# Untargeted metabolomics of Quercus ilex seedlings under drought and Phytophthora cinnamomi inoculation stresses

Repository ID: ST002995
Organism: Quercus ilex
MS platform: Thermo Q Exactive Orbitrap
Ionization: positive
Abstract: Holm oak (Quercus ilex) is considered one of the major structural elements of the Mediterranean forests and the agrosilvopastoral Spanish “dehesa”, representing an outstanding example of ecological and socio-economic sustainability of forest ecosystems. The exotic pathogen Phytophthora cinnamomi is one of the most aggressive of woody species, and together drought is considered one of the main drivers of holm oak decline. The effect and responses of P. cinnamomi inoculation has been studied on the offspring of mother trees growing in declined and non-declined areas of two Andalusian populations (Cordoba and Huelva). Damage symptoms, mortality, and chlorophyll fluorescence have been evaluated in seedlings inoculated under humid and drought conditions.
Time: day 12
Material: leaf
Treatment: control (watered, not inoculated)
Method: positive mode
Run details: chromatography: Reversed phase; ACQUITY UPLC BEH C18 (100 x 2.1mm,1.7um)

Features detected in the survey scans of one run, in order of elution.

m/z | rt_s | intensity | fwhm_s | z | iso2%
344.254 | 261 | 1.4e6 | 3 | - | -
461.105 | 261 | 1.1e6 | 3 | - | -
267.156 | 261 | 1.0e6 | 5 | - | -
521.183 | 262 | 9.2e6 | 4 | - | -
219.101 | 262 | 2.6e6 | 3 | - | -
181.086 | 262 | 1.5e6 | 8 | - | -
441.136 | 262 | 1.4e6 | 3 | - | -
211.096 | 262 | 1.3e6 | 6 | - | -
239.125 | 262 | 1.1e6 | 3 | - | -
455.152 | 262 | 1.0e6 | 4 | - | -
289.070 | 263 | 8.8e6 | 4 | 1 | -
199.096 | 263 | 3.1e6 | 3 | - | -
471.019 | 263 | 2.7e6 | 3 | - | -
179.070 | 263 | 2.4e6 | 6 | 1 | -
499.201 | 263 | 2.2e6 | 3 | 1 | -
197.081 | 263 | 2.1e6 | 3 | - | -
339.166 | 263 | 1.9e6 | 3 | - | -
516.228 | 263 | 1.9e6 | 3 | 1 | -
271.060 | 263 | 1.9e6 | 3 | - | -
473.105 | 263 | 1.5e6 | 3 | - | -
221.078 | 263 | 1.4e6 | 3 | - | -
395.094 | 263 | 1.4e6 | 3 | - | -
380.215 | 263 | 1.3e6 | 3 | - | -
105.033 | 263 | 1.2e6 | 3 | - | -
405.136 | 263 | 1.1e6 | 4 | - | -
451.123 | 263 | 1.1e6 | 3 | - | -
457.191 | 264 | 9.4e6 | 3 | 1 | -
474.217 | 264 | 8.8e6 | 3 | 1 | -
406.110 | 264 | 4.2e6 | 3 | 1 | -
439.180 | 264 | 3.7e6 | 3 | - | -
248.073 | 264 | 2.3e6 | 3 | - | -
499.178 | 264 | 2.0e6 | 3 | - | -
502.249 | 264 | 1.7e6 | 3 | - | -
176.070 | 264 | 1.1e6 | 3 | - | -
267.086 | 264 | 1.0e6 | 8 | - | -
401.155 | 264 | 9.9e5 | 3 | - | -
511.178 | 264 | 6.5e6 | 3 | 1 | -
193.122 | 264 | 5.8e6 | 3 | - | -
205.122 | 264 | 4.8e6 | 3 | - | -
223.133 | 264 | 4.8e6 | 3 | - | -
506.223 | 264 | 3.1e6 | 3 | - | -
349.183 | 264 | 2.4e6 | 4 | - | -
263.125 | 264 | 2.2e6 | 3 | - | -
444.207 | 264 | 1.9e6 | 3 | - | -
344.227 | 264 | 1.7e6 | 5 | - | -
177.091 | 264 | 1.2e6 | 3 | - | -
409.170 | 264 | 1.1e6 | 3 | - | -
342.175 | 265 | 7.8e6 | 3 | - | -
163.075 | 265 | 5.7e6 | 4 | 1 | -
203.068 | 265 | 4.9e6 | 3 | - | -
127.075 | 265 | 4.0e6 | 3 | - | -
201.052 | 265 | 3.5e6 | 3 | - | -
171.099 | 265 | 2.8e6 | 3 | - | -
117.091 | 265 | 2.1e6 | 3 | - | -
227.125 | 265 | 2.0e6 | 3 | - | -
163.096 | 265 | 1.9e6 | 3 | - | -
133.101 | 265 | 1.8e6 | 10 | - | -
198.112 | 265 | 1.5e6 | 3 | - | -
187.133 | 265 | 1.3e6 | 4 | - | -
346.186 | 265 | 1.3e6 | 3 | - | -
351.141 | 265 | 1.2e6 | 3 | - | -
363.106 | 265 | 1.1e6 | 4 | - | -
153.054 | 266 | 7.8e6 | 3 | 1 | -
257.138 | 266 | 5.8e6 | 3 | 1 | -
165.091 | 266 | 4.0e6 | 3 | - | -
470.369 | 266 | 3.4e6 | 3 | - | -
151.112 | 266 | 2.8e6 | 6 | 1 | -
123.117 | 266 | 2.3e6 | 4 | - | -
275.091 | 266 | 2.0e6 | 3 | - | -
371.167 | 266 | 1.6e6 | 4 | - | -
388.175 | 266 | 1.4e6 | 3 | - | -
436.217 | 266 | 1.4e6 | 3 | - | -
493.160 | 266 | 1.2e6 | 3 | - | -
169.086 | 267 | 5.8e6 | 4 | - | -
201.112 | 267 | 3.8e6 | 4 | - | -
249.073 | 267 | 3.7e6 | 3 | - | -
499.201 | 267 | 1.6e6 | 3 | - | -
483.147 | 267 | 1.2e6 | 3 | - | -
246.170 | 267 | 1.2e6 | 3 | - | -
243.159 | 267 | 1.0e6 | 4 | - | -
375.162 | 268 | 5.0e6 | 3 | - | -
322.173 | 268 | 2.7e6 | 3 | - | -
265.141 | 268 | 1.2e6 | 3 | - | -
493.225 | 268 | 1.1e6 | 3 | 1 | -
529.188 | 268 | 1.0e6 | 5 | - | -
309.142 | 268 | 2.0e6 | 3 | - | -
233.078 | 268 | 1.4e6 | 3 | - | -
499.178 | 269 | 3.7e6 | 4 | 1 | 19
171.101 | 269 | 3.2e6 | 3 | 1 | -
225.109 | 269 | 3.2e6 | 3 | - | -
329.121 | 269 | 2.8e6 | 6 | - | -
419.152 | 269 | 2.8e6 | 6 | 1 | -
289.128 | 269 | 2.6e6 | 3 | - | -
307.138 | 269 | 2.5e6 | 3 | - | -
258.133 | 269 | 1.5e6 | 3 | - | -
175.075 | 269 | 1.5e6 | 3 | - | -
211.096 | 269 | 1.4e6 | 6 | - | -
124.076 | 269 | 1.1e6 | 3 | - | -
137.060 | 270 | 9.6e6 | 4 | 1 | -
408.128 | 270 | 4.9e6 | 3 | 1 | -
